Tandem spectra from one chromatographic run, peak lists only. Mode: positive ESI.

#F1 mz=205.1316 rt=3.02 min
peak_list <- data.frame(productMz = c(105.0315, 115.8901, 125.9899, 126.0557, 126.0916, 151.0597, 158.1858, 162.0944, 162.9923, 169.0962, 171.0500, 178.1203, 178.9217, 186.9879, 188.0574, 188.1133, 190.0495, 195.0484, 196.1365, 202.0103, 203.2556, 205.1280),
  RelativeIntensity = c(6, 6, 4, 6, 8, 9, 6, 10, 5, 5, 4, 19, 6, 4, 7, 3, 7, 6, 3, 4, 3, 100))

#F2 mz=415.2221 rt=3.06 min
peak_list <- data.frame(productMz = c(85.1052, 136.0522, 137.0604, 149.0574, 152.0750, 180.0762, 204.8802, 206.0818, 213.0939, 216.0505, 220.1340, 236.9695, 237.1336, 237.1601, 238.1666, 249.1717, 250.1425, 251.1465, 267.1745, 269.0964, 285.1147, 292.9119, 294.1505, 319.2229, 331.2193, 333.0583, 339.2296, 348.9808, 349.2303, 369.9864, 374.4495, 384.1183, 398.7052, 408.2588, 413.2173, 415.2202),
  RelativeIntensity = c(9, 9, 22, 10, 8, 6, 6, 6, 9, 9, 44, 6, 6, 37, 13, 9, 22, 9, 28, 12, 7, 8, 9, 8, 15, 7, 6, 6, 6, 6, 6, 8, 7, 8, 10, 100))

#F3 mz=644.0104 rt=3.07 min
peak_list <- data.frame(productMz = c(84.0849, 157.0781, 176.0747, 204.0838, 204.1376, 217.0677, 226.9493, 228.0772, 243.1362, 253.9680, 275.0053, 283.1215, 306.1978, 337.1123, 339.0184, 359.8727, 395.1287, 407.1546, 417.9766, 426.1522, 430.9208, 465.4781, 471.9524, 491.5435, 495.2102, 503.1777, 512.8066, 517.8304, 519.2291, 528.0515, 528.7073, 539.9661, 543.6699, 641.0156, 642.3745, 644.0081),
  RelativeIntensity = c(11, 8, 7, 8, 6, 6, 7, 5, 6, 8, 8, 9, 7, 7, 6, 6, 7, 7, 6, 6, 6, 5, 6, 6, 8, 7, 6, 9, 9, 11, 8, 8, 7, 16, 9, 100))

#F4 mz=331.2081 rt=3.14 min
peak_list <- data.frame(productMz = c(77.0377, 105.0361, 111.0796, 120.0827, 126.9679, 140.0769, 144.0663, 149.0575, 156.0794, 166.9084, 179.0048, 193.0606, 197.0778, 220.1359, 229.1319, 231.1046, 244.9241, 249.1913, 251.1393, 253.1471, 256.0139, 256.9199, 266.9452, 268.2550, 272.0205, 272.0875, 287.9871, 292.8877, 293.0786, 296.2180, 313.1617, 319.1210, 321.0641, 329.1965, 329.6637, 331.2073),
  RelativeIntensity = c(4, 3, 4, 4, 4, 4, 3, 11, 4, 3, 4, 4, 3, 3, 5, 3, 3, 3, 5, 3, 6, 4, 3, 5, 3, 3, 5, 4, 3, 4, 4, 4, 3, 16, 4, 100))

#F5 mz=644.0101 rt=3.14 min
peak_list <- data.frame(productMz = c(111.0090, 143.0056, 154.0188, 155.0654, 159.0907, 167.0150, 173.8073, 197.0094, 206.9292, 207.0634, 227.0570, 235.1194, 242.0965, 247.9984, 265.0797, 278.9038, 285.1588, 287.0174, 306.1566, 337.1026, 360.1626, 378.1245, 383.2322, 387.2097, 397.6884, 416.1621, 419.3808, 451.0706, 513.0994, 537.7305, 559.1447, 582.2278, 590.9645, 602.0170, 640.9974, 644.0073),
  RelativeIntensity = c(6, 6, 8, 7, 6, 7, 9, 6, 6, 6, 6, 6, 6, 6, 9, 6, 8, 8, 6, 6, 8, 7, 8, 8, 6, 12, 7, 8, 8, 9, 6, 10, 6, 9, 14, 100))

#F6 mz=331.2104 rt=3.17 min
peak_list <- data.frame(productMz = c(93.0698, 116.0042, 124.0723, 137.0041, 137.0541, 149.0576, 155.1049, 178.1661, 188.1090, 204.9927, 205.0749, 208.0440, 208.1013, 210.0643, 226.1071, 230.0714, 233.0682, 235.0824, 236.9716, 240.0376, 242.1364, 253.0135, 269.0422, 277.1774, 289.9641, 290.1392, 293.1766, 302.9422, 318.0293, 322.1573, 324.1347, 328.3759, 329.1006, 329.1465, 329.1980, 331.2085),
  RelativeIntensity = c(2, 3, 2, 2, 2, 4, 2, 2, 2, 2, 2, 3, 3, 3, 2, 3, 2, 2, 2, 2, 2, 2, 2, 3, 2, 3, 2, 2, 2, 2, 2, 2, 2, 4, 13, 100))

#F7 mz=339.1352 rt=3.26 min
peak_list <- data.frame(productMz = c(86.0974, 96.0442, 122.0581, 125.0201, 156.8711, 157.0818, 163.0644, 164.1435, 167.0667, 168.0063, 176.0434, 188.0708, 204.9832, 205.0564, 205.1011, 217.0726, 223.1164, 230.1402, 232.0522, 240.1645, 243.0334, 254.0841, 261.9662, 265.1450, 270.0996, 273.9883, 286.0967, 291.1461, 305.1349, 306.0353, 313.9917, 315.0994, 337.0412, 337.1048, 337.1569, 337.2254),
  RelativeIntensity = c(4, 3, 3, 3, 3, 3, 5, 3, 3, 5, 4, 4, 4, 4, 4, 3, 4, 4, 3, 4, 5, 3, 3, 3, 4, 6, 4, 4, 5, 3, 3, 6, 10, 100, 3, 3))

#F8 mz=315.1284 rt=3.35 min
peak_list <- data.frame(productMz = c(105.0318, 110.0712, 121.0652, 124.0712, 130.0648, 134.0947, 149.0289, 149.0613, 149.0980, 150.0618, 151.0832, 159.0982, 175.1221, 185.1294, 189.0416, 196.0811, 196.8519, 200.1084, 202.1217, 210.0999, 211.8142, 221.0173, 223.7754, 227.0943, 227.1170, 237.1090, 256.1154, 257.0088, 257.0368, 259.0988, 263.0920, 271.0534, 280.9692, 281.0469, 299.1427, 307.9652),
  RelativeIntensity = c(6, 5, 6, 6, 4, 4, 11, 100, 8, 15, 5, 5, 5, 6, 4, 5, 4, 4, 6, 8, 4, 5, 6, 7, 5, 4, 5, 7, 4, 9, 7, 5, 7, 8, 6, 5))

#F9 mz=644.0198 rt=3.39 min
peak_list <- data.frame(productMz = c(123.0296, 146.0624, 161.8990, 166.0539, 238.9503, 256.1171, 264.0552, 264.8767, 296.9870, 330.1673, 333.0007, 343.1829, 352.6892, 380.9270, 408.7755, 453.0525, 453.9529, 466.1165, 469.4139, 491.7048, 504.8940, 515.0690, 546.6414, 550.1082, 556.1031, 568.8086, 573.1505, 577.9652, 601.4049, 603.9454, 622.0305, 640.7082, 640.9963, 642.0057, 642.3508, 644.0142),
  RelativeIntensity = c(9, 10, 12, 11, 8, 9, 10, 8, 12, 9, 8, 9, 8, 9, 9, 10, 8, 8, 9, 10, 9, 9, 9, 8, 9, 9, 9, 9, 10, 9, 23, 11, 14, 8, 11, 100))

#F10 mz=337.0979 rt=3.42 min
peak_list <- data.frame(productMz = c(87.0443, 114.9197, 121.0668, 123.1162, 124.0754, 125.0862, 126.0882, 166.0839, 166.9978, 175.1287, 176.9260, 180.0844, 181.1122, 187.1272, 189.1101, 196.9734, 209.0515, 218.8765, 220.8872, 231.1019, 234.1815, 235.1055, 247.0612, 250.9524, 253.0913, 261.0660, 271.1082, 273.1410, 274.0767, 283.0835, 292.9913, 297.0580, 329.1194, 330.6895, 331.1612, 335.2360),
  RelativeIntensity = c(79, 65, 59, 68, 100, 74, 59, 91, 53, 76, 97, 56, 56, 65, 53, 79, 56, 50, 71, 65, 71, 50, 65, 97, 91, 91, 71, 79, 76, 59, 68, 94, 65, 94, 53, 71))

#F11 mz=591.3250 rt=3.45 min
peak_list <- data.frame(productMz = c(147.0520, 160.1303, 167.0349, 167.0955, 215.1375, 225.1367, 233.0979, 248.8884, 292.2054, 298.1650, 319.0175, 320.1029, 322.9593, 329.8436, 340.2322, 343.1678, 344.1695, 345.1675, 352.1466, 358.0171, 371.1811, 378.2094, 380.8845, 391.8354, 413.1788, 415.7506, 425.1079, 450.6900, 495.5863, 496.5040, 512.3437, 527.1837, 566.9144, 588.2201, 588.3355, 589.2397),
  RelativeIntensity = c(10, 12, 6, 6, 12, 15, 9, 6, 9, 9, 7, 7, 7, 8, 7, 100, 16, 17, 7, 7, 7, 7, 7, 7, 6, 8, 7, 7, 9, 10, 7, 8, 7, 9, 9, 8))

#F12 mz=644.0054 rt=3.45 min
peak_list <- data.frame(productMz = c(110.0687, 148.0946, 195.0657, 238.0317, 283.0092, 296.9123, 323.0591, 329.1263, 329.9089, 337.1112, 351.1436, 357.0684, 399.1602, 417.6617, 437.6693, 448.9057, 464.8003, 468.7245, 474.9684, 475.9810, 536.1606, 537.2173, 540.1613, 547.7191, 557.8941, 562.3863, 574.6452, 585.0063, 590.2887, 592.3278, 602.0276, 603.0965, 606.7829, 625.2405, 640.2902, 641.2782),
  RelativeIntensity = c(35, 40, 47, 55, 45, 35, 45, 47, 53, 100, 44, 52, 40, 50, 68, 42, 37, 44, 47, 40, 52, 37, 60, 45, 39, 48, 45, 39, 35, 45, 40, 48, 35, 53, 45, 52))

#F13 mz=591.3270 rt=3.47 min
peak_list <- data.frame(productMz = c(168.0996, 179.1199, 197.1050, 205.0952, 217.1516, 219.0694, 243.0664, 283.1433, 306.1582, 313.1456, 320.9124, 326.0189, 343.1626, 344.1165, 344.1689, 345.1741, 346.1722, 368.0045, 385.1573, 387.8972, 392.2010, 395.0912, 419.9947, 433.2443, 444.1038, 456.2148, 466.2204, 467.2360, 468.2338, 489.7672, 501.8950, 527.2117, 533.1940, 560.2868, 589.2740, 591.3225),
  RelativeIntensity = c(6, 5, 5, 10, 5, 6, 5, 7, 10, 5, 7, 5, 100, 8, 27, 8, 7, 7, 5, 5, 5, 5, 6, 6, 6, 6, 16, 8, 5, 6, 6, 6, 7, 6, 5, 74))

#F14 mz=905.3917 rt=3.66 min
peak_list <- data.frame(productMz = c(170.1050, 172.0998, 228.1353, 231.0865, 272.0682, 282.0246, 282.9492, 291.1778, 361.0160, 398.8557, 409.7134, 474.2323, 480.9629, 488.3687, 492.0999, 523.1010, 547.2051, 548.1915, 552.4725, 553.9787, 592.1818, 597.2177, 621.0471, 622.0514, 643.1526, 676.5724, 691.1650, 709.8054, 722.1636, 728.1909, 744.2802, 752.6880, 783.8486, 789.6103, 805.3073, 905.3933),
  RelativeIntensity = c(6, 7, 6, 7, 7, 6, 7, 8, 6, 6, 6, 6, 9, 7, 7, 7, 7, 9, 7, 7, 6, 17, 7, 9, 7, 8, 8, 7, 6, 7, 7, 6, 7, 8, 6, 100))

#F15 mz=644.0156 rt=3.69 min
peak_list <- data.frame(productMz = c(120.0877, 179.1125, 180.1144, 187.0601, 205.0895, 206.0798, 207.0018, 216.0978, 238.0319, 247.9255, 286.9844, 288.9787, 347.1140, 391.0955, 399.1770, 403.1648, 441.0519, 463.5167, 465.1620, 486.5172, 489.0757, 492.7940, 531.2440, 534.4905, 557.0597, 559.9266, 581.0477, 583.2326, 585.2352, 592.0366, 599.3241, 600.9760, 602.7834, 640.2980, 640.3932, 644.0106),
  RelativeIntensity = c(8, 8, 8, 9, 8, 11, 10, 9, 13, 9, 8, 9, 10, 8, 12, 11, 11, 9, 11, 10, 10, 15, 8, 8, 9, 9, 13, 9, 12, 9, 8, 9, 18, 8, 8, 100))

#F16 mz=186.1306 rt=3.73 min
peak_list <- data.frame(productMz = c(84.0506, 84.9591, 98.9838, 126.9660, 137.9847, 139.1128, 143.9808, 145.1040, 146.0546, 146.1088, 149.0626, 151.0802, 154.0222, 157.0143, 161.1026, 161.9969, 163.1167, 165.0031, 167.1408, 172.0187, 178.0527, 181.1271, 181.9020, 181.9616, 186.1315),
  RelativeIntensity = c(7, 9, 9, 7, 6, 8, 5, 9, 9, 5, 8, 5, 9, 6, 5, 9, 100, 6, 6, 6, 8, 37, 6, 9, 15))

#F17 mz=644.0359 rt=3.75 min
peak_list <- data.frame(productMz = c(84.9663, 147.1196, 168.0529, 177.0601, 183.0608, 200.1005, 219.1224, 229.1582, 237.1196, 238.1553, 302.1431, 322.8989, 323.0076, 329.1448, 337.1062, 337.1953, 341.1419, 356.2023, 377.4616, 379.1042, 392.0870, 399.1628, 404.1538, 408.0899, 419.6807, 466.2251, 488.9794, 502.2519, 511.0404, 522.2201, 557.2230, 558.5638, 566.1031, 566.6171, 620.8926, 641.4940),
  RelativeIntensity = c(46, 52, 73, 46, 44, 52, 44, 56, 63, 60, 58, 58, 46, 40, 40, 42, 46, 42, 46, 56, 62, 65, 46, 60, 46, 42, 42, 42, 46, 58, 58, 69, 54, 44, 52, 100))

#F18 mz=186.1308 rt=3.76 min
peak_list <- data.frame(productMz = c(75.0314, 77.0041, 84.9613, 93.0359, 95.0214, 95.0651, 100.9910, 103.0532, 117.9795, 119.9744, 123.1036, 134.0131, 145.1035, 146.9587, 149.0630, 158.0342, 161.0981, 161.8257, 162.0044, 163.0672, 163.1164, 163.9612, 164.1156, 165.1274, 177.0183, 180.1182, 181.0603, 181.1265, 183.1206, 183.1891, 186.1324),
  RelativeIntensity = c(12, 6, 5, 7, 8, 6, 5, 8, 14, 5, 6, 12, 15, 7, 9, 6, 7, 6, 13, 5, 100, 9, 7, 7, 5, 9, 9, 38, 8, 5, 21))

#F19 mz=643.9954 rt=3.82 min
peak_list <- data.frame(productMz = c(124.0804, 127.0898, 133.0967, 173.1254, 188.0030, 204.9706, 223.0663, 251.1445, 270.2036, 273.1280, 274.8982, 336.9792, 383.1490, 406.9096, 411.9298, 420.1102, 464.5258, 466.2469, 469.0682, 470.7006, 496.2814, 506.0438, 506.5871, 510.6820, 518.1495, 522.2234, 525.3619, 528.5269, 536.0988, 585.5782, 590.0237, 610.0539, 612.2808, 624.2166, 639.2939, 641.3400),
  RelativeIntensity = c(74, 58, 70, 56, 67, 60, 56, 60, 63, 100, 56, 60, 74, 70, 58, 63, 67, 60, 70, 58, 58, 79, 79, 60, 58, 81, 67, 60, 67, 77, 81, 60, 65, 74, 60, 72))

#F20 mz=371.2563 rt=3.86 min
peak_list <- data.frame(productMz = c(125.0987, 138.9912, 153.0934, 159.1154, 173.1278, 175.0972, 185.8957, 192.1435, 208.0042, 213.1668, 240.0959, 243.9511, 267.0164, 271.2510, 279.1517, 279.8758, 287.9504, 308.9923, 311.1004, 325.2570, 331.9586, 335.2326, 338.1194, 338.7042, 340.7309, 340.8534, 347.6885, 349.0068, 350.0172, 353.2466, 355.1101, 355.2593, 355.8084, 358.0082, 361.1386, 371.2551),
  RelativeIntensity = c(16, 16, 15, 24, 20, 14, 20, 14, 22, 16, 16, 17, 17, 17, 14, 17, 22, 14, 15, 15, 23, 26, 17, 18, 15, 22, 22, 28, 22, 48, 17, 31, 17, 22, 14, 100))

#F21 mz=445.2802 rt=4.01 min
peak_list <- data.frame(productMz = c(125.0740, 137.0600, 154.1003, 198.9447, 206.0714, 216.0950, 221.0788, 224.9599, 225.0790, 232.9314, 238.1231, 238.9285, 265.0211, 265.0534, 273.2219, 278.1494, 285.0858, 288.1442, 291.1522, 295.1126, 317.1903, 324.1374, 338.1998, 343.1101, 345.1688, 366.7489, 369.4200, 401.1342, 415.0124, 422.0040, 425.3071, 433.2427, 442.2695, 443.2708, 443.3393, 445.2780),
  RelativeIntensity = c(11, 36, 7, 8, 10, 10, 8, 10, 11, 10, 8, 9, 12, 10, 10, 8, 8, 8, 9, 10, 8, 8, 8, 9, 9, 8, 8, 8, 8, 8, 8, 8, 9, 15, 11, 100))

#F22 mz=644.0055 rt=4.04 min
peak_list <- data.frame(productMz = c(120.0803, 136.9272, 153.0747, 157.1276, 183.0832, 191.0679, 220.0776, 253.0146, 279.0952, 279.1566, 284.0916, 299.8767, 301.1618, 324.8651, 340.0952, 373.6927, 388.1577, 414.7982, 423.4914, 466.2184, 467.2603, 497.2832, 528.5867, 536.2115, 541.0313, 552.8029, 580.4088, 581.0154, 602.0294, 602.0618, 611.5527, 624.5207, 627.9044, 640.9888, 642.3918, 644.0084),
  RelativeIntensity = c(9, 7, 10, 6, 7, 7, 9, 7, 6, 7, 7, 10, 8, 7, 7, 8, 7, 6, 7, 7, 7, 9, 8, 7, 8, 8, 9, 8, 10, 7, 7, 7, 7, 8, 8, 100))

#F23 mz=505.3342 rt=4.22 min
peak_list <- data.frame(productMz = c(89.0603, 116.0812, 124.0796, 161.1216, 177.1193, 185.0957, 201.9695, 207.1386, 226.1255, 229.0645, 232.1197, 257.0656, 261.2170, 281.0306, 287.0623, 294.1385, 295.1964, 329.1168, 330.1392, 331.1710, 355.0962, 363.7096, 365.1487, 382.3820, 399.1258, 414.1428, 457.2579, 472.7469, 481.2585, 487.4481, 491.1163, 491.2627, 493.2320, 497.6983, 503.2755, 505.3345),
  RelativeIntensity = c(7, 8, 13, 5, 5, 5, 5, 5, 6, 5, 7, 5, 5, 5, 5, 5, 8, 6, 5, 5, 5, 6, 5, 5, 5, 5, 5, 6, 6, 7, 5, 5, 5, 6, 7, 100))

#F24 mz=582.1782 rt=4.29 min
peak_list <- data.frame(productMz = c(80.0536, 87.0415, 89.0603, 102.0685, 107.0690, 111.0763, 124.0807, 133.0872, 144.0733, 146.0943, 155.0989, 156.0958, 159.1046, 164.1162, 166.0890, 168.1054, 177.1131, 188.0988, 190.1150, 206.1076, 210.1164, 221.1383, 233.1400, 233.7860, 236.1496, 257.8187, 263.8111, 265.1508, 267.1240, 283.1779, 331.1742, 333.6674, 349.1840, 500.8357, 569.3162, 579.6589),
  RelativeIntensity = c(27, 11, 100, 61, 12, 17, 16, 90, 13, 39, 34, 9, 12, 11, 22, 33, 87, 9, 11, 11, 11, 18, 12, 15, 9, 10, 10, 12, 9, 12, 15, 9, 11, 11, 16, 10))

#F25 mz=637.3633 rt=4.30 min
peak_list <- data.frame(productMz = c(99.9854, 121.0473, 125.0397, 133.0868, 163.0965, 177.1122, 180.1017, 190.0888, 199.1461, 206.1158, 209.1087, 222.1128, 223.1166, 224.1263, 245.0006, 253.0671, 255.1064, 302.1812, 310.9558, 343.1647, 344.1757, 345.1747, 346.9199, 347.1961, 348.1999, 349.1987, 403.8688, 468.2356, 475.7955, 508.4341, 512.2734, 558.5746, 590.9901, 613.5049, 629.9896, 635.1848),
  RelativeIntensity = c(4, 4, 3, 5, 3, 5, 7, 3, 4, 9, 4, 60, 9, 4, 3, 3, 3, 3, 3, 7, 14, 3, 3, 100, 17, 3, 3, 7, 3, 3, 4, 3, 3, 4, 3, 5))

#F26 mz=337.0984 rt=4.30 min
peak_list <- data.frame(productMz = c(96.9967, 135.1170, 142.0775, 143.0691, 148.9442, 152.0780, 166.0858, 166.1090, 167.0888, 180.1037, 192.0939, 198.8888, 204.0303, 210.0917, 214.8759, 217.9273, 237.0656, 241.0849, 253.9334, 271.2061, 278.1372, 278.9772, 280.9778, 283.1166, 285.0662, 285.0944, 290.9023, 294.1966, 298.9979, 301.0032, 303.1368, 310.1273, 314.8963, 335.1941, 335.2193, 335.2619),
  RelativeIntensity = c(52, 40, 28, 41, 50, 33, 100, 45, 38, 79, 36, 38, 40, 31, 36, 29, 36, 31, 38, 40, 38, 55, 34, 28, 45, 57, 34, 62, 43, 76, 36, 45, 48, 41, 78, 50))

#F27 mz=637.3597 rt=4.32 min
peak_list <- data.frame(productMz = c(133.0851, 150.0902, 162.0926, 167.0950, 180.1020, 206.1161, 210.1074, 221.1380, 222.0688, 222.1146, 223.1154, 225.1705, 231.1095, 265.1465, 303.1607, 309.1641, 327.9806, 344.1695, 345.1800, 347.1974, 348.1955, 355.1068, 371.0057, 385.1139, 421.2657, 435.7961, 447.2800, 482.2234, 528.6535, 543.3533, 552.7347, 555.7073, 588.3428, 601.9659, 629.3519, 630.5006),
  RelativeIntensity = c(3, 4, 8, 3, 14, 10, 4, 3, 4, 73, 12, 4, 4, 4, 4, 3, 3, 7, 14, 100, 16, 3, 5, 3, 9, 3, 4, 3, 3, 3, 3, 3, 5, 4, 3, 3))

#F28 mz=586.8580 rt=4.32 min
peak_list <- data.frame(productMz = c(80.0558, 87.0416, 89.0454, 89.0593, 102.0687, 111.0717, 117.0896, 124.0815, 133.0859, 143.0693, 146.0929, 155.0997, 168.1099, 177.1100, 178.1178, 190.1221, 199.1257, 207.7903, 221.1401, 250.1598, 259.1582, 285.8525, 332.1666, 341.1497, 343.1686, 346.1928, 360.2011, 404.1957, 406.2092, 462.1959, 463.2067, 464.2245, 465.2305, 515.8697, 576.4896, 584.2745),
  RelativeIntensity = c(11, 11, 17, 39, 33, 19, 11, 28, 100, 12, 14, 36, 39, 41, 14, 11, 33, 13, 42, 11, 11, 11, 12, 12, 74, 34, 11, 14, 19, 11, 22, 29, 18, 13, 12, 15))

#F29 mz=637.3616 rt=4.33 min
peak_list <- data.frame(productMz = c(89.0608, 124.0777, 137.0610, 166.0887, 177.1021, 180.1014, 181.1188, 188.1447, 193.1121, 199.0937, 206.1189, 207.0605, 222.1128, 223.1139, 232.1331, 235.7974, 241.8004, 243.1536, 252.1100, 276.1552, 279.8155, 281.9018, 285.1144, 294.8276, 334.8998, 343.1193, 344.1807, 346.1895, 347.1950, 348.2088, 468.2664, 471.0433, 513.2897, 556.7181, 634.5260, 635.3516),
  RelativeIntensity = c(7, 7, 10, 13, 7, 13, 6, 5, 6, 8, 10, 7, 95, 12, 7, 15, 7, 5, 7, 12, 7, 10, 6, 6, 5, 6, 6, 7, 100, 11, 10, 7, 8, 6, 8, 11))

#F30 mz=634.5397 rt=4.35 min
peak_list <- data.frame(productMz = c(80.0556, 87.0430, 89.0610, 102.0685, 107.0693, 117.0945, 124.0824, 133.0852, 134.0918, 144.0710, 146.0941, 166.0888, 177.0811, 177.1119, 180.1031, 184.7772, 188.1068, 193.0983, 199.1261, 206.1257, 210.1160, 221.1440, 222.0760, 222.1114, 223.1148, 232.1272, 276.1466, 287.1504, 320.1799, 331.2065, 339.2229, 344.1633, 345.1773, 347.1934, 348.2145, 481.2668),
  RelativeIntensity = c(18, 18, 72, 23, 14, 15, 61, 69, 23, 20, 18, 16, 11, 45, 46, 13, 26, 12, 21, 19, 17, 45, 12, 100, 16, 14, 10, 10, 19, 13, 13, 11, 21, 84, 14, 12))

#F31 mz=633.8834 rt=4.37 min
peak_list <- data.frame(productMz = c(89.0610, 102.0675, 117.0929, 124.0873, 133.0851, 146.0963, 155.1011, 156.0982, 162.0932, 166.0802, 168.1054, 177.0483, 177.0798, 177.1143, 178.1138, 180.1055, 188.1009, 199.1211, 206.1132, 222.1122, 223.1217, 263.8634, 283.1765, 285.1476, 337.1092, 341.0555, 344.1755, 346.1881, 347.2002, 348.2132, 416.2700, 461.7212, 468.2481, 469.2454, 542.2079, 549.0147),
  RelativeIntensity = c(89, 30, 33, 10, 100, 24, 15, 10, 11, 11, 15, 11, 11, 45, 10, 17, 22, 14, 21, 96, 17, 10, 10, 13, 19, 10, 29, 10, 62, 23, 11, 13, 10, 12, 10, 11))

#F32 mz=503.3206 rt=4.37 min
peak_list <- data.frame(productMz = c(87.0449, 102.0675, 104.1081, 135.1169, 166.0936, 169.0698, 173.0100, 173.1101, 188.9095, 196.0696, 219.8626, 239.1474, 249.0454, 273.1938, 274.8574, 278.0732, 298.1714, 304.9310, 313.0268, 315.0714, 315.1530, 324.0985, 326.8457, 330.3612, 335.2285, 337.0740, 338.9293, 374.6846, 379.9842, 396.9238, 418.0288, 425.2286, 425.2848, 499.4998, 501.2680, 503.3203),
  RelativeIntensity = c(14, 8, 11, 8, 8, 9, 11, 8, 8, 8, 14, 9, 9, 9, 8, 9, 9, 13, 8, 10, 9, 9, 9, 8, 10, 9, 13, 8, 15, 16, 12, 8, 13, 9, 13, 100))

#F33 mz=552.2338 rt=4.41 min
peak_list <- data.frame(productMz = c(80.0565, 87.0492, 89.0580, 119.0894, 133.0833, 144.0816, 162.0492, 164.0754, 175.0827, 207.0525, 219.1208, 223.0908, 232.0903, 234.0099, 238.0343, 284.0601, 331.0269, 395.2256, 396.9736, 403.0404, 413.2315, 414.2412, 431.2450, 432.2503, 451.3894, 493.1866, 493.2275, 505.9003, 508.7967, 511.1987, 512.2085, 529.2159, 530.2181, 531.2087, 549.9636, 550.6310),
  RelativeIntensity = c(21, 12, 14, 10, 11, 11, 11, 12, 11, 13, 10, 14, 12, 11, 11, 11, 10, 39, 11, 11, 36, 47, 30, 15, 11, 44, 14, 12, 10, 30, 26, 100, 42, 21, 12, 75))

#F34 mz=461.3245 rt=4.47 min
peak_list <- data.frame(productMz = c(81.0684, 86.0956, 115.0730, 126.0826, 136.9225, 182.0809, 188.1608, 211.1071, 273.1397, 278.9069, 298.3454, 302.9435, 312.9755, 315.9380, 316.1273, 325.1786, 327.1283, 341.0460, 343.1818, 351.0179, 365.3489, 369.1604, 372.1578, 381.7249, 382.2727, 385.3114, 388.1964, 390.2353, 391.6824, 414.4761, 420.2329, 421.9635, 437.0676, 441.9956, 459.7766, 461.3270),
  RelativeIntensity = c(5, 5, 6, 6, 5, 5, 6, 6, 5, 7, 5, 6, 5, 5, 5, 8, 5, 6, 7, 6, 7, 6, 5, 7, 6, 5, 7, 6, 5, 6, 6, 5, 5, 5, 5, 100))

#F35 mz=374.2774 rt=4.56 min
peak_list <- data.frame(productMz = c(119.0847, 131.0846, 133.1020, 145.1011, 147.1161, 157.1014, 159.1168, 171.1164, 173.1316, 183.1173, 185.1326, 197.1329, 199.1489, 209.1330, 211.1481, 213.1647, 227.1431, 227.1799, 239.1797, 240.1834, 241.1965, 245.1540, 247.1693, 254.2028, 255.2087, 273.1848, 319.2416, 337.2532, 355.2636, 356.2664, 357.2690, 374.2771),
  RelativeIntensity = c(3, 3, 3, 6, 3, 3, 6, 3, 2, 2, 5, 2, 6, 2, 2, 8, 3, 5, 10, 2, 2, 7, 4, 7, 4, 3, 2, 6, 100, 26, 4, 10))

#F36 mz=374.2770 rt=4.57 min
peak_list <- data.frame(productMz = c(131.0851, 133.1005, 145.1014, 147.1176, 157.1023, 159.1176, 161.1329, 169.1019, 171.1158, 183.1155, 185.1324, 199.1479, 211.1483, 213.1621, 227.1451, 227.1788, 239.1796, 245.1538, 247.1676, 254.2018, 255.2087, 273.1865, 319.2421, 337.2507, 338.2554, 355.2632, 356.2668, 357.2679, 374.2760),
  RelativeIntensity = c(3, 4, 5, 2, 3, 5, 2, 2, 2, 2, 4, 5, 3, 5, 3, 4, 10, 9, 2, 7, 3, 3, 3, 6, 2, 100, 29, 5, 10))

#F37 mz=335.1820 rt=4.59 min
peak_list <- data.frame(productMz = c(111.0459, 146.1023, 147.0552, 149.0607, 160.9218, 173.0783, 189.0679, 189.1227, 216.1534, 229.1451, 237.0153, 259.1786, 281.0955, 283.3528, 291.0195, 295.1711, 301.1211, 307.1082, 333.1660, 335.1837),
  RelativeIntensity = c(13, 8, 9, 7, 8, 11, 8, 15, 12, 8, 11, 11, 14, 11, 8, 7, 9, 8, 9, 100))

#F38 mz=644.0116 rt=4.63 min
peak_list <- data.frame(productMz = c(87.0464, 124.1114, 133.9703, 136.0598, 159.0598, 159.0936, 180.1013, 199.1482, 281.0372, 305.0741, 317.1589, 324.0007, 327.1235, 357.0191, 359.2445, 367.1599, 396.0703, 398.1317, 407.2938, 421.0345, 422.2118, 449.9353, 472.9891, 477.9753, 535.0775, 559.2529, 562.3931, 563.1027, 568.6556, 584.4374, 584.5212, 589.3039, 594.7031, 623.0276, 641.3704, 644.0085),
  RelativeIntensity = c(10, 8, 7, 9, 7, 9, 7, 7, 8, 8, 9, 9, 15, 12, 10, 10, 9, 8, 8, 7, 7, 9, 8, 10, 11, 9, 11, 9, 7, 9, 7, 8, 7, 9, 9, 100))

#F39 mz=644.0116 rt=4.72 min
peak_list <- data.frame(productMz = c(91.0521, 123.1162, 165.0664, 175.0786, 194.9269, 214.9953, 253.0910, 293.0884, 298.1297, 300.9826, 312.9251, 313.0123, 318.8602, 320.0501, 322.2354, 333.0134, 344.0870, 370.2439, 414.1139, 430.1833, 433.0844, 445.0677, 450.7038, 451.1822, 468.1473, 527.3591, 530.0575, 541.4703, 543.5093, 546.0664, 574.1486, 577.2790, 591.2913, 597.1512, 608.1970, 644.0112),
  RelativeIntensity = c(7, 7, 7, 7, 7, 7, 7, 8, 11, 11, 7, 6, 8, 7, 9, 11, 9, 6, 9, 9, 11, 7, 8, 7, 7, 8, 7, 10, 7, 9, 9, 7, 7, 7, 12, 100))

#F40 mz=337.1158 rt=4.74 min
peak_list <- data.frame(productMz = c(99.9880, 125.0810, 157.1025, 159.1204, 165.0710, 179.0047, 183.1235, 185.0671, 223.9815, 227.1759, 229.0882, 230.9541, 249.1137, 253.1997, 255.1619, 259.0863, 279.1832, 287.1173, 290.1220, 295.1367, 303.1635, 304.1461, 306.0606, 308.8520, 317.1482, 319.1882, 323.1089, 329.1256, 335.1783),
  RelativeIntensity = c(71, 51, 49, 83, 46, 54, 61, 49, 68, 51, 88, 73, 71, 54, 46, 41, 54, 49, 54, 78, 100, 59, 68, 51, 81, 49, 54, 68, 41))

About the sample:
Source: Homo sapiens
Instrument: impact
Sample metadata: time: day 24; method: C18 reverse phase, ESI positive, Maxis Impact HD; material: feces; clinical group: healthy; extract: ethanol-water (9:1)
Study: Malawi Legume Study
